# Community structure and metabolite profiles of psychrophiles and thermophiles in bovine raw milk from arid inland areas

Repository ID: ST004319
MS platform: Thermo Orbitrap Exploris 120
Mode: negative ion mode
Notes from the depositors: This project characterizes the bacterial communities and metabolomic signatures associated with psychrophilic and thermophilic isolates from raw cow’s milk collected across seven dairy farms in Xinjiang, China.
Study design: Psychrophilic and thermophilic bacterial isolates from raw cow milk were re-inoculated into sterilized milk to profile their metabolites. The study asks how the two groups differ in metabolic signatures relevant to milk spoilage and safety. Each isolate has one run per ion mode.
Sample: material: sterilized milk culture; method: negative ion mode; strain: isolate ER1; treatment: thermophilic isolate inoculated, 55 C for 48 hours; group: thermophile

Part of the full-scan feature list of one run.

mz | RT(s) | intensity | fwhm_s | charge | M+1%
857.6212 | 363 | 2.7e4 | 3 | - | -
297.0473 | 363 | 1.7e5 | 2 | - | -
693.1044 | 363 | 4.9e4 | 4 | - | -
565.3959 | 363 | 4.0e4 | 5 | - | -
859.6213 | 363 | 3.0e4 | 24 | - | -
475.1996 | 363 | 3.0e4 | 12 | - | -
649.4547 | 363 | 2.5e4 | 3 | - | -
848.1484 | 364 | 6.6e4 | 2 | - | -
283.0613 | 364 | 6.2e4 | 2 | - | -
583.4327 | 364 | 4.9e4 | 26 | - | -
607.1273 | 364 | 4.2e4 | 6 | - | -
931.0835 | 364 | 3.9e4 | 2 | - | -
270.2155 | 364 | 3.3e4 | 3 | - | -
752.3742 | 364 | 2.7e4 | 5 | - | -
634.1462 | 364 | 7.2e4 | 6 | - | -
704.1376 | 364 | 6.6e4 | 4 | - | -
832.1628 | 364 | 4.4e4 | 1 | - | -
173.0409 | 364 | 3.0e4 | 7 | - | -
775.0633 | 364 | 3.0e4 | 2 | - | -
309.1713 | 364 | 2.6e4 | 5 | - | -
140.9846 | 364 | 2.6e4 | 2 | - | -
561.2238 | 364 | 2.3e4 | 5 | - | -
756.5609 | 364 | 4.1e4 | 8 | - | -
232.9248 | 365 | 5.1e4 | 36 | - | -
755.5608 | 365 | 3.8e4 | 13 | - | -
124.0405 | 365 | 3.4e4 | 6 | - | -
597.3136 | 365 | 2.3e4 | 2 | - | -
621.2723 | 365 | 3.1e4 | 2 | - | -
783.3691 | 365 | 2.8e4 | 2 | - | -
469.1077 | 365 | 1.3e5 | 3 | - | -
353.2156 | 365 | 5.8e4 | 3 | - | -
729.6448 | 365 | 3.2e4 | 6 | - | -
500.2785 | 365 | 3.0e4 | 2 | - | -
730.5762 | 365 | 2.8e4 | 4 | - | -
520.0671 | 365 | 1.6e5 | 56 | - | -
399.2756 | 365 | 3.0e4 | 2 | - | -
512.0978 | 365 | 2.6e4 | 2 | - | -
692.1369 | 366 | 5.4e4 | 6 | - | -
667.1006 | 366 | 4.4e4 | 12 | - | -
355.2243 | 366 | 2.7e4 | 2 | - | -
273.8913 | 366 | 2.6e4 | 3 | - | -
432.1948 | 366 | 1.3e5 | 80 | - | -
605.2963 | 366 | 9.0e4 | 19 | - | -
679.1527 | 366 | 6.3e4 | 2 | - | -
221.1547 | 366 | 3.5e4 | 6 | - | -
669.4506 | 366 | 2.9e4 | 2 | - | -
726.0702 | 366 | 2.8e4 | 3 | - | -
657.1209 | 366 | 2.8e4 | 4 | - | -
387.1143 | 366 | 2.4e4 | 3 | - | -
895.1714 | 366 | 1.3e5 | 3 | 1 | 27
514.0714 | 366 | 8.3e4 | 6 | - | -
768.1516 | 366 | 7.7e4 | 4 | - | -
820.5639 | 366 | 4.8e4 | 12 | - | -
757.1170 | 366 | 4.0e4 | 3 | - | -
553.3075 | 366 | 3.6e4 | 3 | - | -
555.3386 | 366 | 3.6e4 | 3 | - | -
140.9863 | 366 | 3.4e4 | 2 | - | -
370.3407 | 366 | 3.3e4 | 15 | - | -
398.3722 | 366 | 2.5e4 | 2 | - | -
537.3466 | 366 | 2.4e4 | 3 | - | -
512.0745 | 367 | 1.4e5 | 6 | - | -
581.4349 | 367 | 1.2e5 | 31 | - | -
784.1367 | 367 | 8.3e4 | 3 | - | -
355.1947 | 367 | 6.8e4 | 3 | - | -
516.1253 | 367 | 5.7e4 | 8 | - | -
912.1616 | 367 | 5.3e4 | 3 | - | -
867.0713 | 367 | 5.1e4 | 5 | - | -
563.0666 | 367 | 4.6e4 | 9 | - | -
471.2135 | 367 | 3.5e4 | 7 | - | -
433.1925 | 367 | 3.4e4 | 3 | - | -
321.2106 | 367 | 1.3e5 | 2 | - | -
609.4262 | 367 | 5.2e4 | 13 | - | -
667.1532 | 367 | 4.8e4 | 12 | - | -
675.1113 | 367 | 3.2e4 | 10 | - | -
132.8679 | 368 | 1.9e5 | 56 | - | -
653.0690 | 368 | 1.5e5 | 5 | 1 | 36
495.1554 | 368 | 1.3e5 | 2 | 1 | 30
632.3152 | 368 | 9.5e4 | 21 | - | -
346.2598 | 368 | 8.4e4 | 3 | - | -
513.0756 | 368 | 5.2e4 | 6 | - | -
829.5790 | 368 | 3.4e4 | 1 | - | -
784.5879 | 368 | 3.3e4 | 2 | - | -
271.1199 | 368 | 3.1e4 | 2 | - | -
599.3920 | 368 | 2.9e4 | 4 | - | -
753.0980 | 368 | 4.8e4 | 3 | - | -
182.9887 | 368 | 4.4e4 | 15 | - | -
651.0877 | 368 | 4.3e4 | 6 | - | -
849.5956 | 368 | 3.0e4 | 1 | - | -
194.9002 | 368 | 2.8e4 | 5 | - | -
698.1585 | 368 | 1.3e5 | 3 | - | -
313.2386 | 368 | 9.2e4 | 3 | - | -
621.2735 | 368 | 4.1e4 | 2 | - | -
811.3392 | 368 | 4.0e4 | 3 | - | -
753.3703 | 368 | 3.8e4 | 7 | - | -
415.2700 | 368 | 3.6e4 | 4 | - | -
181.0719 | 368 | 2.7e4 | 3 | - | -
936.4431 | 368 | 1.3e5 | 3 | 1 | 75
673.3944 | 368 | 6.7e4 | 11 | - | -
509.1704 | 368 | 6.4e4 | 12 | - | -
671.1399 | 368 | 6.0e4 | 3 | - | -
695.4665 | 368 | 3.5e4 | 6 | - | -
675.3940 | 368 | 2.9e4 | 5 | - | -
307.2645 | 369 | 9.4e4 | 11 | - | -
700.5294 | 369 | 4.3e4 | 5 | - | -
855.6594 | 369 | 3.4e4 | 7 | - | -
597.3144 | 369 | 3.1e4 | 4 | - | -
959.1834 | 369 | 8.8e4 | 3 | - | -
582.4384 | 369 | 5.4e4 | 22 | - | -
294.8312 | 369 | 4.1e4 | 4 | - | -
632.1707 | 369 | 3.8e4 | 15 | - | -
728.5246 | 369 | 3.0e4 | 3 | - | -
550.1112 | 369 | 1.2e5 | 3 | - | -
597.3933 | 369 | 8.3e4 | 16 | 1 | 40
633.3162 | 369 | 5.3e4 | 22 | - | -
568.2092 | 369 | 5.3e4 | 1 | - | -
954.4075 | 369 | 5.3e4 | 2 | - | -
931.0841 | 369 | 4.8e4 | 3 | - | -
638.2875 | 369 | 4.2e4 | 11 | - | -
158.9787 | 369 | 4.0e4 | 2 | - | -
669.0864 | 369 | 3.5e4 | 5 | - | -
537.3465 | 369 | 3.5e4 | 3 | - | -
878.6515 | 369 | 3.1e4 | 3 | - | -
836.4696 | 370 | 1.1e5 | 2 | 1 | 64
523.0929 | 370 | 5.8e4 | 3 | - | -
239.0672 | 370 | 4.9e4 | 6 | - | -
743.1650 | 370 | 4.6e4 | 3 | - | -
821.5650 | 370 | 4.3e4 | 10 | - | -
541.1903 | 370 | 4.3e4 | 2 | - | -
501.0536 | 370 | 3.4e4 | 1 | - | -
349.0552 | 370 | 1.3e5 | 2 | - | -
428.8736 | 370 | 1.2e5 | 3 | - | -
345.0405 | 370 | 1.1e5 | 2 | - | -
474.8794 | 370 | 1.1e5 | 3 | - | -
476.8762 | 370 | 1.1e5 | 2 | - | -
317.0727 | 370 | 7.2e4 | 2 | - | -
351.0520 | 370 | 6.6e4 | 2 | - | -
315.0576 | 370 | 6.3e4 | 3 | - | -
403.2648 | 370 | 3.8e4 | 3 | - | -
730.5764 | 370 | 3.8e4 | 4 | - | -
277.1812 | 370 | 3.5e4 | 1 | - | -
398.3717 | 370 | 3.4e4 | 2 | - | -
717.5266 | 370 | 3.2e4 | 5 | - | -
299.0439 | 370 | 1.5e5 | 2 | - | -
430.8710 | 370 | 9.7e4 | 2 | - | -
393.2676 | 370 | 7.3e4 | 10 | - | -
848.1489 | 370 | 7.2e4 | 4 | - | -
318.9048 | 370 | 5.4e4 | 2 | - | -
593.4705 | 370 | 4.6e4 | 24 | - | -
303.2331 | 370 | 4.5e4 | 20 | - | -
202.0439 | 370 | 4.1e4 | 47 | - | -
955.4099 | 370 | 4.1e4 | 2 | - | -
700.4942 | 370 | 3.9e4 | 2 | - | -
349.2415 | 370 | 3.6e4 | 3 | - | -
370.2025 | 370 | 1.0e5 | 2 | - | -
403.3065 | 370 | 8.7e4 | 17 | - | -
607.2941 | 370 | 6.0e4 | 10 | - | -
472.8828 | 370 | 6.0e4 | 3 | - | -
645.3803 | 370 | 5.6e4 | 13 | - | -
426.8766 | 370 | 5.2e4 | 3 | - | -
702.5086 | 370 | 4.8e4 | 8 | - | -
821.1309 | 370 | 4.2e4 | 3 | 2 | 122
811.3385 | 370 | 4.1e4 | 1 | - | -
790.1681 | 370 | 3.7e4 | 2 | - | -
851.6405 | 371 | 5.6e4 | 10 | - | -
432.8682 | 371 | 4.1e4 | 2 | - | -
553.3080 | 371 | 3.3e4 | 4 | - | -
161.9357 | 371 | 3.2e4 | 1 | - | -
541.0751 | 371 | 3.1e4 | 4 | - | -
657.1214 | 371 | 2.7e4 | 2 | - | -
731.1654 | 371 | 6.8e4 | 7 | - | -
674.4830 | 371 | 5.3e4 | 14 | - | -
446.3490 | 371 | 4.7e4 | 20 | - | -
735.1524 | 371 | 4.6e4 | 2 | - | -
346.0478 | 371 | 3.8e4 | 2 | - | -
614.1442 | 371 | 1.1e5 | 15 | - | -
745.0770 | 371 | 1.1e5 | 4 | - | -
762.1714 | 371 | 1.0e5 | 3 | - | -
238.9129 | 371 | 8.6e4 | 58 | - | -
726.1062 | 371 | 7.7e4 | 2 | 1 | 46
431.1517 | 371 | 6.2e4 | 3 | - | -
714.5092 | 371 | 6.1e4 | 15 | - | -
817.1113 | 371 | 5.2e4 | 1 | - | -
674.3961 | 371 | 3.8e4 | 3 | - | -
781.5758 | 371 | 3.7e4 | 3 | - | -
121.9997 | 371 | 3.7e4 | 6 | - | -
458.1707 | 371 | 3.7e4 | 1 | - | -
715.1304 | 371 | 3.6e4 | 2 | - | -
404.1293 | 371 | 2.6e4 | 2 | - | -
767.5444 | 372 | 4.5e4 | 3 | - | -
393.0168 | 372 | 4.5e4 | 3 | - | -
784.5898 | 372 | 3.5e4 | 2 | - | -
187.0614 | 372 | 3.5e4 | 3 | - | -
171.1028 | 372 | 5.2e4 | 15 | - | -
859.1895 | 372 | 5.1e4 | 3 | - | -
383.0711 | 372 | 5.0e4 | 4 | - | -
679.1524 | 372 | 4.2e4 | 4 | - | -
826.5591 | 372 | 3.0e4 | 3 | - | -
608.4258 | 372 | 1.4e5 | 18 | - | -
319.2280 | 372 | 6.3e4 | 2 | - | -
620.4255 | 372 | 6.0e4 | 12 | - | -
727.0672 | 372 | 5.4e4 | 12 | - | -
395.2653 | 372 | 5.0e4 | 12 | - | -
440.4191 | 372 | 4.1e4 | 20 | - | -
128.0354 | 372 | 2.7e4 | 3 | - | -
285.1116 | 373 | 1.1e5 | 3 | - | -
527.3182 | 373 | 7.8e4 | 51 | - | -
912.1618 | 373 | 7.2e4 | 4 | - | -
877.6558 | 373 | 3.9e4 | 2 | - | -
587.1032 | 373 | 1.0e5 | 2 | - | -
264.1243 | 373 | 5.2e4 | 3 | - | -
475.1997 | 373 | 5.2e4 | 3 | - | -
122.0249 | 373 | 4.6e4 | 3 | - | -
591.1212 | 373 | 4.5e4 | 2 | - | -
753.3708 | 373 | 3.7e4 | 2 | - | -
669.0635 | 373 | 1.1e5 | 2 | - | -
250.1346 | 373 | 7.3e4 | 3 | - | -
529.3165 | 373 | 6.3e4 | 8 | - | -
655.8503 | 373 | 6.2e4 | 2 | - | -
657.8484 | 373 | 5.9e4 | 1 | - | -
744.6354 | 373 | 5.0e4 | 2 | - | -
693.1348 | 373 | 4.9e4 | 6 | - | -
142.9291 | 373 | 4.6e4 | 7 | - | -
606.2980 | 373 | 4.6e4 | 17 | - | -
729.6442 | 373 | 4.3e4 | 6 | - | -
323.1538 | 373 | 3.8e4 | 1 | - | -
124.0405 | 373 | 3.5e4 | 4 | - | -
807.5942 | 373 | 3.2e4 | 3 | - | -
708.1503 | 374 | 4.3e4 | 11 | - | -
855.6605 | 374 | 4.3e4 | 3 | - | -
694.4766 | 374 | 3.8e4 | 3 | - | -
134.8653 | 374 | 1.4e5 | 59 | - | -
826.1844 | 374 | 1.2e5 | 2 | - | -
513.3107 | 374 | 1.2e5 | 2 | - | -
159.9392 | 374 | 7.5e4 | 32 | - | -
833.6653 | 374 | 7.0e4 | 33 | - | -
681.5086 | 374 | 4.2e4 | 4 | - | -
734.6085 | 374 | 3.7e4 | 3 | - | -
829.5789 | 374 | 3.2e4 | 2 | - | -
130.0875 | 374 | 1.4e5 | 123 | - | -
552.3103 | 374 | 7.4e4 | 19 | - | -
795.1782 | 374 | 7.3e4 | 8 | - | -
419.3303 | 374 | 5.1e4 | 10 | - | -
544.2802 | 374 | 4.9e4 | 16 | - | -
702.5078 | 374 | 4.7e4 | 4 | - | -
244.9856 | 374 | 4.2e4 | 5 | - | -
311.2229 | 374 | 3.8e4 | 5 | - | -
857.6204 | 374 | 3.6e4 | 3 | - | -
510.1020 | 374 | 3.6e4 | 2 | - | -
439.2132 | 374 | 8.6e4 | 8 | - | -
769.1138 | 374 | 6.4e4 | 15 | - | -
648.3161 | 374 | 4.4e4 | 3 | - | -
700.4939 | 374 | 3.9e4 | 4 | - | -
489.2541 | 374 | 3.3e4 | 2 | - | -
182.9887 | 375 | 4.3e4 | 6 | - | -
813.3393 | 375 | 3.7e4 | 3 | - | -
620.2767 | 375 | 3.3e4 | 2 | - | -
539.0753 | 375 | 1.0e5 | 61 | - | -
115.9208 | 375 | 9.9e4 | 49 | - | -
713.1294 | 375 | 7.4e4 | 14 | 1 | 62
868.6449 | 375 | 4.9e4 | 15 | - | -
725.0696 | 375 | 4.8e4 | 25 | - | -
700.5301 | 375 | 4.4e4 | 4 | - | -
140.9862 | 375 | 4.2e4 | 3 | - | -
657.1209 | 375 | 3.8e4 | 2 | - | -
998.6261 | 375 | 1.1e5 | 4 | - | -
473.2829 | 375 | 9.0e4 | 2 | - | -
976.1744 | 375 | 6.7e4 | 3 | - | -
557.3375 | 375 | 6.3e4 | 2 | - | -
665.1368 | 375 | 4.1e4 | 2 | - | -
616.1429 | 375 | 4.0e4 | 5 | - | -
397.2021 | 376 | 1.1e5 | 24 | - | -
949.1545 | 376 | 5.2e4 | 2 | - | -
182.0459 | 376 | 4.3e4 | 5 | - | -
605.0459 | 376 | 4.1e4 | 6 | - | -
503.0995 | 376 | 7.9e4 | 17 | - | -
527.0920 | 376 | 5.4e4 | 15 | - | -
377.3041 | 376 | 5.0e4 | 7 | - | -
747.5655 | 376 | 4.9e4 | 20 | - | -
132.9236 | 376 | 4.4e4 | 8 | - | -
161.9358 | 376 | 4.1e4 | 5 | - | -
403.1275 | 376 | 1.3e5 | 27 | - | -
890.1955 | 376 | 9.0e4 | 3 | - | -
325.0184 | 376 | 5.7e4 | 5 | - | -
675.1114 | 376 | 5.3e4 | 7 | - | -
138.8901 | 376 | 3.0e4 | 3 | - | -
651.1180 | 377 | 1.8e5 | 2 | - | -
999.6229 | 377 | 1.3e5 | 3 | - | -
859.1903 | 377 | 7.7e4 | 6 | - | -
664.0658 | 377 | 7.7e4 | 1 | - | -
585.1299 | 377 | 7.3e4 | 4 | - | -
712.4877 | 377 | 6.4e4 | 8 | - | -
653.1150 | 377 | 6.1e4 | 3 | - | -
761.0709 | 377 | 5.9e4 | 1 | - | -
473.2434 | 377 | 5.4e4 | 18 | - | -
784.5887 | 377 | 5.3e4 | 12 | - | -
573.1297 | 377 | 5.2e4 | 2 | - | -
523.3308 | 377 | 5.0e4 | 15 | - | -
748.5226 | 377 | 4.5e4 | 10 | - | -
829.5796 | 377 | 4.0e4 | 3 | - | -
483.3281 | 377 | 3.9e4 | 4 | - | -
781.5773 | 377 | 3.5e4 | 2 | - | -
285.2437 | 377 | 9.6e4 | 5 | - | -
145.9237 | 377 | 8.1e4 | 32 | - | -
811.4096 | 377 | 8.0e4 | 10 | - | -
722.5146 | 377 | 7.0e4 | 7 | - | -
533.3155 | 377 | 5.6e4 | 21 | - | -
612.1162 | 377 | 4.9e4 | 2 | - | -
820.5643 | 377 | 4.8e4 | 7 | - | -
453.1129 | 377 | 4.7e4 | 6 | - | -
464.1483 | 377 | 4.4e4 | 4 | - | -
863.1776 | 377 | 3.8e4 | 3 | - | -
294.0096 | 377 | 8.4e4 | 2 | - | -
852.4800 | 377 | 7.1e4 | 2 | - | -
583.1442 | 377 | 6.7e4 | 1 | - | -
577.1839 | 377 | 4.2e4 | 2 | - | -
745.5024 | 377 | 3.8e4 | 2 | - | -
667.0979 | 377 | 3.2e4 | 2 | - | -
738.5051 | 377 | 7.9e4 | 10 | 1 | 73
296.0066 | 377 | 6.3e4 | 2 | - | -
121.9997 | 377 | 4.7e4 | 4 | - | -
471.1202 | 378 | 1.4e5 | 2 | - | -
299.2594 | 378 | 5.4e4 | 19 | - | -
729.1498 | 378 | 4.9e4 | 2 | - | -
717.5280 | 378 | 4.6e4 | 4 | - | -
591.1203 | 378 | 4.1e4 | 2 | - | -
515.1239 | 378 | 1.3e5 | 20 | - | -
370.3408 | 378 | 4.2e4 | 3 | - | -
588.3287 | 378 | 4.1e4 | 4 | - | -
726.6260 | 378 | 4.0e4 | 5 | - | -
671.0818 | 378 | 3.9e4 | 2 | - | -
711.4840 | 378 | 1.5e5 | 10 | - | -
713.4835 | 378 | 7.0e4 | 7 | - | -
284.2678 | 378 | 6.4e4 | 21 | - | -
348.2756 | 378 | 5.6e4 | 13 | - | -
209.0670 | 378 | 5.4e4 | 10 | - | -
611.1625 | 378 | 4.7e4 | 3 | - | -
768.1150 | 378 | 4.2e4 | 13 | - | -
830.9540 | 379 | 9.8e4 | 3 | 1 | 69
329.1092 | 379 | 6.8e4 | 19 | - | -
655.1612 | 379 | 6.5e4 | 20 | - | -
877.6576 | 379 | 5.7e4 | 6 | - | -
395.2653 | 379 | 5.2e4 | 3 | - | -
693.8066 | 379 | 5.2e4 | 1 | - | -
581.1684 | 379 | 4.3e4 | 4 | - | -
327.2542 | 379 | 4.1e4 | 2 | - | -
102.3850 | 379 | 1.2e5 | 3 | - | -
691.8083 | 379 | 8.8e4 | 1 | - | -
758.0467 | 379 | 8.5e4 | 2 | - | -
689.8111 | 379 | 7.8e4 | 1 | - | -
923.2025 | 379 | 7.0e4 | 5 | - | -
648.3170 | 379 | 6.3e4 | 3 | - | -
102.4954 | 379 | 5.6e4 | 1 | - | -
778.5617 | 379 | 5.2e4 | 21 | - | -
744.6349 | 379 | 4.9e4 | 5 | - | -
407.2337 | 379 | 4.9e4 | 4 | - | -
729.6440 | 379 | 4.1e4 | 3 | - | -
715.1298 | 379 | 1.9e5 | 3 | - | -
825.0834 | 379 | 1.6e5 | 2 | - | -
741.0569 | 379 | 1.6e5 | 2 | 1 | 46
812.9880 | 379 | 1.3e5 | 2 | 1 | 50
649.1423 | 379 | 7.8e4 | 3 | - | -
717.1241 | 379 | 4.7e4 | 2 | - | -
597.3145 | 379 | 4.4e4 | 9 | - | -
516.1252 | 379 | 4.2e4 | 11 | - | -
797.0885 | 379 | 1.5e5 | 3 | 1 | 53
269.2487 | 379 | 1.3e5 | 13 | - | -
721.5119 | 379 | 1.3e5 | 8 | - | -
788.5458 | 379 | 6.8e4 | 27 | - | -
256.0725 | 379 | 5.3e4 | 7 | - | -
745.6355 | 379 | 4.6e4 | 10 | - | -
857.6206 | 379 | 4.3e4 | 5 | - | -
830.1597 | 379 | 4.2e4 | 1 | - | -
479.2250 | 379 | 3.7e4 | 2 | - | -
743.1542 | 380 | 1.2e5 | 2 | - | -
365.2366 | 380 | 6.2e4 | 2 | - | -
101.0246 | 380 | 5.2e4 | 2 | - | -
856.1852 | 380 | 4.4e4 | 2 | - | -
423.1817 | 380 | 1.7e5 | 12 | - | -
138.0198 | 380 | 7.2e4 | 8 | - | -
373.0453 | 380 | 6.5e4 | 3 | - | -
327.2906 | 380 | 5.0e4 | 2 | - | -
745.5040 | 380 | 4.5e4 | 2 | - | -
455.0273 | 380 | 4.3e4 | 2 | - | -
528.2925 | 380 | 3.9e4 | 5 | - | -
307.2646 | 380 | 3.8e4 | 3 | - | -
122.0249 | 380 | 3.7e4 | 1 | - | -
440.4188 | 380 | 5.5e4 | 3 | - | -
155.8658 | 381 | 1.1e5 | 18 | - | -
470.9961 | 381 | 8.9e4 | 3 | - | -
581.0338 | 381 | 5.6e4 | 11 | - | -
700.5299 | 381 | 5.0e4 | 1 | - | -
847.4759 | 381 | 3.8e4 | 3 | - | -
475.2000 | 381 | 3.8e4 | 2 | - | -
125.9290 | 381 | 3.7e4 | 3 | - | -
861.1013 | 381 | 1.4e5 | 2 | - | -
481.3648 | 381 | 5.5e4 | 2 | - | -
424.1849 | 381 | 4.9e4 | 4 | - | -
516.0872 | 381 | 3.3e4 | 2 | - | -
843.2448 | 381 | 1.7e5 | 2 | 1 | 44
561.1560 | 381 | 1.6e5 | 2 | 1 | 37
